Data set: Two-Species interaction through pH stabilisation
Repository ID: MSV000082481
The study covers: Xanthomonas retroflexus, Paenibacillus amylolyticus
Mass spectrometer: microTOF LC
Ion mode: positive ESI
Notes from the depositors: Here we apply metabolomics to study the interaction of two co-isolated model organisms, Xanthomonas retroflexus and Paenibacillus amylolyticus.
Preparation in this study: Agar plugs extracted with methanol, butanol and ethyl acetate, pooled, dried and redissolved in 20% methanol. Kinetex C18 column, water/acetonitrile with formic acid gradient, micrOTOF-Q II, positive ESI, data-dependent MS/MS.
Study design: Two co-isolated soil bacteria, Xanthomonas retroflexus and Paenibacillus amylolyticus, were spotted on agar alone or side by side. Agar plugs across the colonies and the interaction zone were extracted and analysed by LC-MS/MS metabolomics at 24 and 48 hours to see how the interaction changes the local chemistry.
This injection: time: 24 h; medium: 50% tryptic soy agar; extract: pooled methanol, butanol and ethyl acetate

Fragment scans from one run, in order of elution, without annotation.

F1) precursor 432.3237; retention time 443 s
intense [over 40%]: 218.131; 386.310 | moderate [10 to 40%]: 172.129; 200.121; 246.122; 387.314 | faint [up to 10%]: 219.135; 388.317

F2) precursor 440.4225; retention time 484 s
intense [over 40%]: 283.273; 340.330 | moderate [10 to 40%]: 300.299; 341.332 | faint [up to 10%]: 102.114; 284.278

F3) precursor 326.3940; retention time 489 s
intense [over 40%]: 186.237 | moderate [10 to 40%]: 187.243

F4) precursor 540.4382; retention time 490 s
intense [over 40%]: 340.328 | moderate [10 to 40%]: 283.272; 341.334 | faint [up to 10%]: 123.138; 284.278; 366.343

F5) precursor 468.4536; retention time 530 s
intense [over 40%]: 311.304; 368.359 | moderate [10 to 40%]: 312.308; 328.328; 369.362 | faint [up to 10%]: 102.113

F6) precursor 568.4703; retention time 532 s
intense [over 40%]: 368.360 | moderate [10 to 40%]: 311.305; 369.364 | faint [up to 10%]: 102.115; 123.139; 312.309; 370.365; 394.372

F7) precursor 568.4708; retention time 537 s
intense [over 40%]: 368.358 | moderate [10 to 40%]: 311.304; 369.361 | faint [up to 10%]: 102.114; 123.139; 312.303; 394.379

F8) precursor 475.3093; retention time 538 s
intense [over 40%]: 251.058; 307.119; 363.178 | moderate [10 to 40%]: 252.062; 308.121; 364.181

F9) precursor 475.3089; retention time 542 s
intense [over 40%]: 251.058; 307.119; 363.178 | moderate [10 to 40%]: 252.062; 308.123; 364.181 | faint [up to 10%]: 419.237

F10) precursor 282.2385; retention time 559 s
intense [over 40%]: 134.116 | moderate [10 to 40%]: 210.142; 211.150 | faint [up to 10%]: 135.119

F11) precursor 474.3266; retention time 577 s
intense [over 40%]: 306.135; 362.198 | moderate [10 to 40%]: 250.075; 307.137; 363.196 | faint [up to 10%]: 418.255

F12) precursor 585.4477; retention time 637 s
intense [over 40%]: 219.187; 305.197 | moderate [10 to 40%]: 163.129; 220.191; 249.139; 267.147; 306.204; 323.210; 379.270; 454.291; 511.355 | faint [up to 10%]: 203.153; 293.200

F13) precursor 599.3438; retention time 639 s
intense [over 40%]: 599.325

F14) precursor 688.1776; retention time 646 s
intense [over 40%]: 223.079; 285.020; 299.070; 355.076; 359.034 | moderate [10 to 40%]: 167.072; 224.078; 225.058; 267.011; 281.064; 286.018; 300.072; 341.027; 342.024; 356.077; 357.074; 360.038; 361.034; 429.092 | faint [up to 10%]: 234.163; 239.108; 301.068

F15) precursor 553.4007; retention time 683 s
intense [over 40%]: 313.189 | moderate [10 to 40%]: 314.193 | faint [up to 10%]: 263.210; 315.187

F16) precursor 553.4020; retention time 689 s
intense [over 40%]: 313.190 | moderate [10 to 40%]: 314.193 | faint [up to 10%]: 263.213; 315.194; 550.634; 551.633

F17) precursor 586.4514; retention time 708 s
intense [over 40%]: 474.318 | moderate [10 to 40%]: 362.197; 418.257; 475.321; 530.380 | faint [up to 10%]: 306.136; 419.262; 531.383

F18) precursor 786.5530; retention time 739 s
intense [over 40%]: 124.108 | moderate [10 to 40%]: 123.113; 439.205; 495.270; 551.328; 607.390 | faint [up to 10%]: 125.107; 440.211; 496.269; 552.336; 608.396; 663.454

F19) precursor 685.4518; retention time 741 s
intense [over 40%]: 440.207; 495.264; 496.268; 497.274; 551.318; 552.328; 553.330; 609.394

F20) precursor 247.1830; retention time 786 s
intense [over 40%]: 124.108 | moderate [10 to 40%]: 148.105; 165.128 | faint [up to 10%]: 107.083; 125.110; 189.126

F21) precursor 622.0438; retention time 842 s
intense [over 40%]: 622.044 | moderate [10 to 40%]: 540.018 | faint [up to 10%]: 126.016; 204.993; 267.960; 269.957; 274.952; 287.966; 289.959; 290.949; 309.965; 311.968; 331.969; 351.972; 393.984; 413.989; 415.984; 456.002; 476.006; 478.002; 541.020; 558.029
